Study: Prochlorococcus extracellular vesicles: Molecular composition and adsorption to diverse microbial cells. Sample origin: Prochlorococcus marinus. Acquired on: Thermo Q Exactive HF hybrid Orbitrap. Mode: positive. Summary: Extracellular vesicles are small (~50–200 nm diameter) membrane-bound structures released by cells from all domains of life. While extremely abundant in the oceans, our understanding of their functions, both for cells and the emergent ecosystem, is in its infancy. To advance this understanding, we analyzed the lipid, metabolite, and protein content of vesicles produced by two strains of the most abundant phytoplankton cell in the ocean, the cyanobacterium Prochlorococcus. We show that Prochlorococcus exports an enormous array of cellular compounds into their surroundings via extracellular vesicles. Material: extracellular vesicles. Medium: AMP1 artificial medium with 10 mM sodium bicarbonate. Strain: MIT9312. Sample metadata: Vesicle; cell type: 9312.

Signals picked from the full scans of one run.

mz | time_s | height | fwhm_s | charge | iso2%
193.065 | 1093 | 5.4e4 | 21 | - | -
221.023 | 1094 | 1.9e5 | 151 | 1 | -
239.985 | 1094 | 5.7e4 | 128 | - | -
240.998 | 1095 | 8.9e4 | 186 | - | -
143.120 | 1096 | 4.4e4 | 26 | - | -
198.009 | 1097 | 1.5e5 | 181 | - | -
146.118 | 1097 | 4.4e4 | 8 | - | -
259.963 | 1098 | 2.7e5 | 193 | - | -
284.988 | 1098 | 7.5e4 | 158 | - | -
267.976 | 1098 | 4.7e4 | 42 | - | -
253.965 | 1100 | 7.0e4 | 133 | - | -
385.993 | 1100 | 5.3e4 | 54 | - | -
223.987 | 1100 | 5.0e4 | 114 | - | -
382.926 | 1100 | 4.8e4 | 85 | - | -
166.082 | 1100 | 4.6e4 | 62 | - | -
238.988 | 1101 | 5.5e4 | 129 | - | -
165.030 | 1101 | 4.6e4 | 133 | - | -
492.904 | 1101 | 4.6e4 | 13 | - | -
433.948 | 1101 | 4.5e4 | 20 | - | -
240.022 | 1102 | 1.1e5 | 132 | - | -
432.947 | 1102 | 7.8e4 | 145 | - | -
142.123 | 1102 | 4.8e4 | 78 | - | -
363.946 | 1102 | 4.4e4 | 198 | - | -
233.980 | 1104 | 5.5e4 | 128 | - | -
179.010 | 1104 | 5.3e4 | 50 | - | -
552.893 | 1104 | 4.5e4 | 98 | - | -
303.953 | 1105 | 7.3e4 | 172 | - | -
406.935 | 1105 | 6.1e4 | 241 | - | -
278.972 | 1105 | 5.9e4 | 246 | - | -
328.978 | 1105 | 5.8e4 | 160 | - | -
516.916 | 1105 | 4.4e4 | 63 | - | -
306.984 | 1105 | 4.4e4 | 64 | - | -
237.001 | 1106 | 6.7e4 | 160 | - | -
232.984 | 1106 | 5.4e4 | 111 | - | -
242.223 | 1106 | 4.7e4 | 36 | - | -
142.052 | 1108 | 2.6e5 | 406 | - | -
107.061 | 1110 | 4.5e4 | 92 | - | -
128.954 | 1112 | 1.2e5 | 9 | - | -
313.143 | 1113 | 4.4e4 | 39 | - | -
196.017 | 1117 | 8.9e4 | 133 | - | -
193.065 | 1118 | 5.1e4 | 19 | - | -
178.109 | 1118 | 4.4e4 | 19 | - | -
172.072 | 1118 | 4.3e4 | 30 | - | -
142.119 | 1119 | 5.0e4 | 32 | - | -
394.353 | 1120 | 4.9e4 | 6 | - | -
206.077 | 1121 | 1.1e5 | 398 | - | -
157.108 | 1121 | 4.5e4 | 132 | - | -
187.098 | 1122 | 4.6e4 | 98 | - | -
164.930 | 1126 | 4.7e4 | 51 | - | -
179.010 | 1128 | 4.4e4 | 12 | - | -
195.974 | 1129 | 6.3e4 | 131 | - | -
175.119 | 1129 | 4.8e4 | 17 | - | -
419.937 | 1130 | 8.6e4 | 200 | - | -
447.949 | 1130 | 6.8e4 | 160 | - | -
158.096 | 1132 | 4.3e4 | 21 | - | -
210.072 | 1133 | 6.9e4 | 323 | - | -
86.084 | 1133 | 4.6e4 | 6 | - | -
143.011 | 1134 | 1.3e5 | 330 | - | -
154.005 | 1135 | 4.9e4 | 109 | - | -
349.978 | 1136 | 1.2e5 | 275 | - | -
490.906 | 1136 | 8.0e4 | 177 | - | -
122.097 | 1136 | 4.3e4 | 47 | - | -
120.973 | 1138 | 4.7e4 | 44 | - | -
165.064 | 1138 | 2.0e5 | 6 | - | -
418.903 | 1138 | 4.3e4 | 87 | - | -
364.954 | 1143 | 7.4e4 | 248 | - | -
124.076 | 1143 | 4.5e4 | 11 | - | -
93.022 | 1145 | 5.2e4 | 91 | - | -
142.119 | 1146 | 4.3e4 | 8 | - | -
180.113 | 1149 | 4.5e4 | 68 | - | -
402.926 | 1150 | 4.8e4 | 15 | - | -
153.113 | 1151 | 5.1e4 | 18 | - | -
344.001 | 1151 | 4.7e4 | 38 | - | -
169.072 | 1151 | 4.6e4 | 5 | - | -
469.924 | 1151 | 4.4e4 | 59 | - | -
528.354 | 1152 | 7.6e4 | 297 | - | -
280.984 | 1152 | 4.4e4 | 178 | - | -
154.990 | 1153 | 1.3e5 | 200 | - | -
142.119 | 1156 | 5.3e4 | 11 | - | -
115.060 | 1156 | 4.2e4 | 11 | - | -
190.050 | 1158 | 4.2e4 | 16 | - | -
202.180 | 1159 | 4.6e4 | 89 | - | -
160.133 | 1162 | 4.5e4 | 319 | - | -
298.957 | 1163 | 6.0e4 | 202 | - | -
578.835 | 1163 | 4.4e4 | 8 | - | -
128.093 | 1164 | 8.9e4 | 90 | - | -
400.931 | 1172 | 1.3e5 | 313 | - | -
320.964 | 1172 | 8.0e4 | 223 | - | -
578.835 | 1172 | 4.4e4 | 7 | - | -
142.119 | 1174 | 4.8e4 | 9 | - | -
153.113 | 1174 | 5.4e4 | 22 | - | -
362.945 | 1175 | 1.4e5 | 250 | - | -
520.877 | 1175 | 4.7e4 | 167 | - | -
305.988 | 1175 | 4.3e4 | 32 | - | -
96.081 | 1175 | 4.2e4 | 28 | - | -
153.102 | 1176 | 4.6e4 | 44 | - | -
578.794 | 1182 | 4.3e4 | 12 | - | -
172.072 | 1184 | 4.5e4 | 47 | - | -
610.184 | 1184 | 4.5e4 | 57 | - | -
147.113 | 1184 | 4.2e4 | 60 | - | -
225.196 | 1184 | 4.2e4 | 10 | - | -
179.010 | 1186 | 4.5e4 | 29 | - | -
142.119 | 1187 | 5.1e4 | 42 | - | -
167.047 | 1189 | 7.0e4 | 235 | - | -
562.858 | 1193 | 6.9e4 | 146 | - | -
115.060 | 1195 | 5.7e4 | 15 | - | -
505.901 | 1196 | 4.3e4 | 66 | - | -
86.084 | 1197 | 5.8e4 | 62 | - | -
360.912 | 1199 | 9.9e4 | 225 | - | -
526.882 | 1200 | 7.6e4 | 225 | - | -
437.909 | 1200 | 4.7e4 | 26 | - | -
464.894 | 1202 | 5.4e4 | 141 | - | -
111.067 | 1206 | 3.5e5 | 385 | - | -
142.123 | 1206 | 4.4e4 | 37 | - | -
164.930 | 1209 | 4.3e4 | 45 | - | -
599.825 | 1211 | 5.6e4 | 122 | - | -
442.912 | 1214 | 1.7e5 | 315 | - | -
122.097 | 1214 | 4.4e4 | 35 | - | -
556.852 | 1215 | 7.8e4 | 175 | - | -
356.941 | 1218 | 1.2e5 | 309 | - | -
752.754 | 1218 | 4.7e4 | 19 | - | -
444.910 | 1219 | 5.6e4 | 217 | - | -
139.050 | 1220 | 4.3e4 | 113 | - | -
118.062 | 1222 | 4.6e4 | 4 | - | -
324.963 | 1226 | 5.8e4 | 144 | - | -
313.143 | 1226 | 4.5e4 | 187 | - | -
164.093 | 1229 | 7.5e4 | 8 | - | -
146.117 | 1230 | 4.6e4 | 13 | - | -
89.035 | 1231 | 5.2e4 | 105 | - | -
297.242 | 1237 | 6.0e4 | 6 | - | -
87.067 | 1240 | 7.2e4 | 341 | - | -
597.827 | 1242 | 1.2e5 | 139 | - | -
501.861 | 1242 | 7.6e4 | 156 | - | -
172.133 | 1242 | 4.4e4 | 52 | - | -
458.889 | 1243 | 8.7e4 | 203 | - | -
619.808 | 1244 | 8.0e4 | 152 | - | -
443.913 | 1244 | 5.5e4 | 211 | - | -
99.069 | 1246 | 4.9e4 | 234 | - | -
541.877 | 1248 | 4.7e4 | 32 | - | -
550.806 | 1249 | 8.5e4 | 104 | - | -
246.038 | 1249 | 4.4e4 | 11 | - | -
384.927 | 1249 | 4.3e4 | 21 | - | -
598.827 | 1250 | 6.0e4 | 130 | - | -
422.927 | 1252 | 1.5e5 | 171 | - | -
536.829 | 1252 | 9.5e4 | 100 | - | -
499.863 | 1253 | 2.4e5 | 159 | - | -
535.831 | 1253 | 7.8e4 | 94 | - | -
328.978 | 1253 | 4.3e4 | 41 | - | -
128.118 | 1255 | 2.4e5 | 4 | - | -
104.090 | 1255 | 9.1e4 | 10 | - | -
222.018 | 1258 | 5.5e4 | 201 | - | -
558.811 | 1259 | 7.7e4 | 94 | - | -
695.803 | 1260 | 4.2e4 | 24 | - | -
796.711 | 1261 | 6.0e4 | 114 | - | -
153.113 | 1264 | 6.8e4 | 108 | - | -
111.079 | 1264 | 4.2e4 | 5 | - | -
165.071 | 1265 | 4.3e5 | 54 | - | -
231.116 | 1265 | 2.3e5 | 46 | - | -
96.056 | 1266 | 2.3e5 | 421 | - | -
142.086 | 1267 | 5.0e4 | 32 | - | -
149.071 | 1267 | 5.0e4 | 17 | - | -
113.108 | 1267 | 4.8e4 | 106 | - | -
127.062 | 1268 | 2.3e5 | 749 | - | -
118.065 | 1269 | 3.9e5 | 138 | - | -
123.055 | 1269 | 1.1e5 | 230 | - | -
207.073 | 1270 | 4.3e4 | 51 | - | -
537.166 | 1270 | 5.8e4 | 162 | - | -
158.027 | 1271 | 5.3e4 | 52 | - | -
142.119 | 1271 | 4.4e4 | 11 | - | -
129.077 | 1272 | 2.6e5 | 379 | - | -
85.051 | 1272 | 9.7e4 | 234 | - | -
91.051 | 1272 | 9.0e4 | 227 | - | -
178.109 | 1272 | 5.0e4 | 55 | - | -
123.075 | 1273 | 9.4e4 | 474 | - | -
95.050 | 1273 | 4.7e4 | 48 | - | -
169.072 | 1273 | 4.4e4 | 206 | - | -
132.077 | 1274 | 4.8e4 | 159 | - | -
163.075 | 1274 | 4.6e4 | 196 | - | -
142.061 | 1276 | 4.2e5 | 397 | - | -
150.066 | 1276 | 8.2e4 | 295 | - | -
116.071 | 1277 | 9.2e4 | 174 | - | -
316.907 | 1277 | 7.4e4 | 113 | - | -
210.058 | 1277 | 5.9e4 | 120 | - | -
123.067 | 1278 | 4.3e5 | 410 | - | -
153.077 | 1278 | 2.2e5 | 399 | - | -
202.109 | 1278 | 1.0e5 | 384 | - | -
692.740 | 1278 | 4.4e4 | 19 | - | -
249.185 | 1278 | 4.4e4 | 37 | - | -
171.088 | 1279 | 4.4e4 | 71 | - | -
165.077 | 1280 | 9.6e4 | 175 | - | -
90.055 | 1280 | 6.4e4 | 340 | - | -
129.070 | 1280 | 5.3e4 | 395 | - | -
115.061 | 1280 | 4.7e4 | 5 | - | -
228.069 | 1281 | 9.4e4 | 188 | - | -
172.072 | 1281 | 6.4e4 | 32 | - | -
104.090 | 1281 | 5.8e4 | 7 | - | -
437.867 | 1281 | 5.6e4 | 107 | - | -
188.093 | 1281 | 5.3e4 | 62 | - | -
542.875 | 1281 | 4.7e4 | 120 | - | -
212.164 | 1281 | 4.3e4 | 31 | - | -
477.880 | 1282 | 4.0e5 | 133 | - | -
167.013 | 1282 | 2.7e5 | 362 | - | -
399.890 | 1282 | 6.0e4 | 165 | - | -
232.119 | 1282 | 5.6e4 | 114 | - | -
245.186 | 1282 | 4.5e4 | 228 | - | -
656.777 | 1282 | 4.5e4 | 28 | - | -
556.811 | 1283 | 2.0e5 | 113 | - | -
358.935 | 1283 | 2.0e5 | 134 | - | -
109.029 | 1283 | 1.1e5 | 16 | - | -
223.015 | 1283 | 7.1e4 | 153 | - | -
190.050 | 1283 | 4.5e4 | 44 | - | -
493.858 | 1284 | 1.6e5 | 120 | - | -
391.284 | 1284 | 1.4e5 | 40 | - | -
194.085 | 1284 | 1.4e5 | 27 | - | -
456.840 | 1284 | 5.8e4 | 83 | - | -
613.804 | 1284 | 5.8e4 | 141 | - | -
400.244 | 1284 | 5.4e4 | 33 | - | -
142.086 | 1284 | 4.2e4 | 68 | - | -
316.961 | 1285 | 4.1e5 | 159 | - | -
478.882 | 1285 | 1.3e5 | 128 | - | -
127.039 | 1285 | 1.2e5 | 19 | - | -
339.345 | 1285 | 4.7e4 | 20 | - | -
117.103 | 1285 | 4.7e4 | 124 | - | -
236.076 | 1286 | 5.2e5 | 15 | 1 | -
261.014 | 1286 | 6.2e4 | 146 | - | -
768.734 | 1286 | 4.5e4 | 61 | - | -
184.037 | 1287 | 8.8e4 | 340 | - | -
175.098 | 1288 | 1.4e5 | 605 | - | -
138.055 | 1288 | 5.0e4 | 84 | - | -
97.992 | 1288 | 5.1e5 | 358 | - | -
239.139 | 1288 | 2.3e5 | 30 | - | -
208.039 | 1288 | 2.3e5 | 367 | - | -
161.082 | 1288 | 1.0e5 | 401 | - | -
654.784 | 1288 | 8.2e4 | 121 | - | -
195.088 | 1288 | 7.3e4 | 114 | - | -
117.070 | 1288 | 5.8e4 | 391 | - | -
244.191 | 1288 | 5.8e4 | 138 | - | -
241.155 | 1288 | 5.6e4 | 158 | - | -
635.785 | 1288 | 5.3e4 | 35 | - | -
157.028 | 1289 | 1.9e5 | 299 | - | -
135.067 | 1289 | 1.6e5 | 409 | - | -
149.023 | 1290 | 9.2e4 | 74 | - | -
557.813 | 1290 | 5.6e4 | 122 | - | -
96.081 | 1290 | 4.8e4 | 163 | - | -
236.995 | 1292 | 6.7e4 | 50 | - | -
790.708 | 1292 | 5.6e4 | 106 | - | -
177.958 | 1292 | 5.5e4 | 156 | - | -
318.994 | 1292 | 5.4e4 | 145 | - | -
105.074 | 1293 | 5.8e4 | 36 | - | -
177.077 | 1294 | 6.2e4 | 226 | - | -
137.071 | 1296 | 1.2e5 | 160 | - | -
150.077 | 1296 | 7.7e4 | 384 | - | -
140.015 | 1296 | 4.3e4 | 34 | - | -
176.093 | 1297 | 3.5e5 | 405 | - | -
87.092 | 1297 | 3.0e5 | 9 | - | -
149.082 | 1297 | 2.9e5 | 550 | - | -
534.830 | 1297 | 2.7e5 | 111 | - | -
128.118 | 1297 | 2.3e5 | 4 | - | -
86.084 | 1297 | 6.5e4 | 136 | - | -
187.098 | 1297 | 5.5e4 | 202 | - | -
189.113 | 1298 | 5.2e4 | 105 | - | -
137.090 | 1298 | 4.4e4 | 64 | - | -
526.882 | 1299 | 5.5e4 | 22 | - | -
124.076 | 1299 | 4.4e4 | 86 | - | -
373.911 | 1300 | 2.7e5 | 129 | - | -
430.862 | 1300 | 1.3e5 | 84 | - | -
479.878 | 1300 | 1.2e5 | 116 | - | -
275.934 | 1300 | 1.1e5 | 121 | - | -
150.051 | 1300 | 9.5e4 | 370 | - | -
154.061 | 1300 | 8.0e4 | 187 | - | -
500.864 | 1300 | 7.7e4 | 154 | - | -
752.753 | 1300 | 6.4e4 | 90 | - | -
812.686 | 1300 | 4.8e4 | 91 | - | -
541.877 | 1300 | 4.5e4 | 32 | - | -
359.931 | 1301 | 1.8e5 | 116 | - | -
130.061 | 1301 | 1.5e5 | 320 | - | -
259.957 | 1301 | 1.3e5 | 145 | - | -
282.973 | 1301 | 8.1e4 | 128 | - | -
180.061 | 1301 | 7.5e4 | 361 | - | -
774.732 | 1301 | 7.0e4 | 108 | - | -
133.061 | 1302 | 4.4e4 | 35 | - | -
174.087 | 1302 | 4.2e4 | 8 | - | -
174.076 | 1304 | 6.5e4 | 86 | - | -
89.035 | 1304 | 4.7e4 | 62 | - | -
112.051 | 1305 | 2.7e5 | 425 | - | -
156.065 | 1306 | 1.1e5 | 50 | - | -
670.764 | 1306 | 5.7e4 | 74 | - | -
436.866 | 1307 | 3.8e5 | 113 | - | -
101.035 | 1307 | 9.9e4 | 182 | - | -
312.040 | 1307 | 6.4e4 | 31 | - | -
88.076 | 1308 | 6.2e5 | 755 | - | -
96.045 | 1308 | 2.1e5 | 281 | - | -
112.040 | 1309 | 4.7e4 | 87 | - | -
452.843 | 1311 | 1.4e5 | 39 | - | -
572.789 | 1311 | 1.1e5 | 94 | - | -
202.180 | 1313 | 4.2e4 | 133 | - | -
515.840 | 1314 | 1.1e5 | 123 | - | -
163.123 | 1314 | 5.3e4 | 35 | - | -
114.055 | 1315 | 9.2e4 | 102 | - | -
438.864 | 1315 | 6.2e4 | 121 | - | -
137.980 | 1315 | 5.8e4 | 59 | - | -
395.892 | 1316 | 1.7e5 | 33 | - | -
153.066 | 1316 | 8.9e4 | 78 | - | -
126.055 | 1316 | 8.0e4 | 91 | - | -
578.793 | 1316 | 6.9e4 | 134 | - | -
135.077 | 1316 | 4.2e4 | 10 | - | -
379.916 | 1317 | 5.4e5 | 152 | 1 | 15
676.767 | 1317 | 8.8e4 | 99 | - | -
323.967 | 1317 | 6.3e4 | 89 | - | -
692.743 | 1317 | 5.4e4 | 34 | - | -
594.769 | 1317 | 5.0e4 | 21 | - | -
406.935 | 1317 | 4.5e4 | 38 | - | -
186.076 | 1318 | 1.2e5 | 60 | - | -
172.061 | 1318 | 7.4e4 | 51 | - | -
299.949 | 1318 | 4.6e4 | 43 | - | -
104.090 | 1319 | 5.8e4 | 29 | - | -
474.823 | 1320 | 1.2e5 | 28 | - | -
496.804 | 1320 | 8.9e4 | 30 | - | -
714.728 | 1320 | 6.1e4 | 27 | - | -
239.928 | 1320 | 4.8e4 | 16 | - | -
281.938 | 1321 | 1.2e5 | 216 | - | -
417.873 | 1321 | 7.5e4 | 33 | - | -
133.076 | 1321 | 5.4e4 | 297 | - | -
210.072 | 1322 | 4.2e4 | 19 | - | -
458.848 | 1324 | 2.6e5 | 41 | 1 | 18
297.916 | 1324 | 1.5e5 | 170 | - | -
400.904 | 1324 | 4.7e4 | 50 | - | -
322.965 | 1325 | 4.1e5 | 247 | - | -
401.898 | 1325 | 2.2e5 | 52 | - | -
110.060 | 1325 | 9.8e4 | 520 | - | -
521.845 | 1325 | 9.0e4 | 27 | - | -
464.894 | 1325 | 7.2e4 | 28 | - | -
324.963 | 1325 | 6.1e4 | 78 | - | -
556.825 | 1325 | 5.4e4 | 11 | - | -
338.902 | 1325 | 4.9e4 | 23 | - | -
537.820 | 1325 | 4.7e4 | 25 | - | -
303.953 | 1325 | 4.5e4 | 59 | - | -
86.072 | 1326 | 4.3e5 | 65 | - | -
698.752 | 1326 | 5.7e4 | 34 | - | -
104.082 | 1328 | 1.0e5 | 31 | - | -
384.928 | 1328 | 7.7e4 | 49 | - | -
622.759 | 1328 | 4.9e4 | 11 | - | -
153.102 | 1328 | 4.5e4 | 112 | - | -
139.050 | 1328 | 4.4e4 | 105 | - | -
402.899 | 1328 | 4.3e4 | 26 | - | -
398.828 | 1329 | 5.2e4 | 44 | - | -
420.809 | 1329 | 5.0e4 | 23 | - | -
158.027 | 1329 | 4.8e4 | 19 | - | -
480.828 | 1330 | 1.6e5 | 46 | - | -
543.826 | 1330 | 5.2e4 | 44 | - | -
356.279 | 1330 | 4.3e4 | 31 | - | -
610.184 | 1330 | 4.3e4 | 89 | - | -
278.881 | 1330 | 1.4e5 | 48 | - | -
238.894 | 1330 | 5.6e4 | 26 | - | -
486.876 | 1330 | 4.4e4 | 43 | - | -
165.071 | 1332 | 3.6e5 | 51 | - | -
84.045 | 1332 | 6.6e4 | 147 | - | -
398.840 | 1332 | 4.8e4 | 27 | - | -
260.877 | 1333 | 4.2e4 | 21 | - | -
134.071 | 1335 | 1.7e5 | 554 | - | -
158.922 | 1336 | 1.6e5 | 55 | - | -
600.789 | 1337 | 7.2e4 | 41 | - | -
578.807 | 1340 | 6.9e4 | 44 | - | -
189.113 | 1342 | 4.5e4 | 62 | - | -
127.098 | 1344 | 8.2e4 | 75 | - | -
300.863 | 1344 | 5.1e4 | 43 | - | -
237.001 | 1345 | 6.6e4 | 49 | - | -
202.973 | 1346 | 6.4e4 | 49 | - | -
484.808 | 1348 | 4.4e4 | 22 | - | -
303.921 | 1349 | 3.7e5 | 51 | - | -
404.835 | 1349 | 1.6e5 | 40 | - | -
546.776 | 1349 | 7.4e4 | 31 | - | -
518.787 | 1349 | 6.3e4 | 39 | - | -
178.109 | 1349 | 4.4e4 | 60 | - | -
187.126 | 1349 | 4.3e4 | 22 | - | -
100.040 | 1350 | 7.2e4 | 200 | - | -
203.970 | 1350 | 6.7e4 | 45 | - | -
340.844 | 1350 | 5.4e4 | 43 | - | -
305.918 | 1351 | 6.1e4 | 49 | - | -
480.844 | 1351 | 4.6e4 | 28 | - | -
104.090 | 1351 | 4.6e4 | 16 | - | -
274.910 | 1351 | 4.4e4 | 12 | - | -
86.080 | 1351 | 4.3e4 | 12 | - | -
260.879 | 1353 | 4.8e4 | 19 | - | -
244.000 | 1354 | 1.2e5 | 56 | - | -
502.808 | 1354 | 9.6e4 | 39 | - | -
244.997 | 1355 | 1.3e5 | 57 | - | -
107.061 | 1355 | 4.7e4 | 122 | - | -
524.792 | 1356 | 8.2e4 | 35 | - | -
319.897 | 1357 | 9.1e4 | 58 | - | -
341.880 | 1357 | 7.1e4 | 45 | - | -
257.930 | 1357 | 5.5e4 | 69 | - | -
124.038 | 1357 | 4.7e4 | 26 | - | -
383.893 | 1358 | 1.1e5 | 44 | - | -
382.853 | 1359 | 1.4e5 | 44 | - | -
360.884 | 1359 | 1.3e5 | 44 | - | -
302.887 | 1359 | 1.0e5 | 41 | - | -
399.870 | 1359 | 5.0e4 | 42 | - | -
423.880 | 1360 | 4.7e4 | 37 | - | -
304.922 | 1362 | 6.0e4 | 52 | - | -
